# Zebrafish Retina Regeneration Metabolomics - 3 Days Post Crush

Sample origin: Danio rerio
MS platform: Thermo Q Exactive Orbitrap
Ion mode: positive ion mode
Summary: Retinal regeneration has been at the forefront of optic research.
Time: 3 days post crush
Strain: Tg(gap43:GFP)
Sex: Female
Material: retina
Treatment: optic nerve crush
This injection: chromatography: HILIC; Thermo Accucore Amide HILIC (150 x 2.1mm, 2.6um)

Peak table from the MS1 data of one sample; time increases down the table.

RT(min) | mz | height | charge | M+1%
5.21 | 138.115 | 8.9e5 | - | -
5.21 | 465.262 | 8.1e5 | 1 | 23
5.21 | 138.104 | 7.7e5 | - | -
5.21 | 138.133 | 6.4e5 | - | -
5.21 | 331.194 | 5.9e5 | - | -
5.21 | 138.165 | 5.7e5 | - | -
5.21 | 138.112 | 5.4e5 | - | -
5.21 | 138.079 | 4.8e5 | - | -
5.21 | 331.156 | 3.4e5 | - | -
5.21 | 222.074 | 3.3e5 | - | -
5.21 | 487.244 | 3.1e5 | - | -
5.21 | 273.073 | 3.0e5 | - | -
5.21 | 444.278 | 2.7e5 | - | -
5.21 | 134.106 | 2.6e5 | - | -
5.21 | 138.146 | 2.4e5 | - | -
5.21 | 138.103 | 2.3e5 | - | -
5.21 | 240.085 | 2.2e5 | - | -
5.21 | 138.029 | 2.1e5 | - | -
5.21 | 353.138 | 2.1e5 | - | -
5.21 | 472.280 | 2.0e5 | - | -
5.21 | 138.215 | 1.9e5 | - | -
5.21 | 87.727 | 1.9e5 | - | -
5.21 | 138.097 | 1.8e5 | - | -
5.21 | 278.269 | 1.7e5 | - | -
5.21 | 150.027 | 1.6e5 | - | -
5.21 | 188.037 | 1.6e5 | - | -
5.23 | 184.064 | 1.4e6 | - | -
5.23 | 138.126 | 1.3e6 | - | -
5.23 | 359.211 | 8.4e5 | - | -
5.23 | 206.046 | 8.0e5 | - | -
5.23 | 138.127 | 7.5e5 | - | -
5.23 | 321.178 | 6.0e5 | - | -
5.23 | 138.114 | 3.9e5 | - | -
5.23 | 211.096 | 3.5e5 | - | -
5.23 | 138.113 | 3.2e5 | - | -
5.23 | 138.144 | 3.0e5 | - | -
5.23 | 228.027 | 2.9e5 | - | -
5.23 | 160.104 | 2.7e5 | - | -
5.23 | 341.182 | 2.4e5 | - | -
5.23 | 175.119 | 1.8e5 | - | -
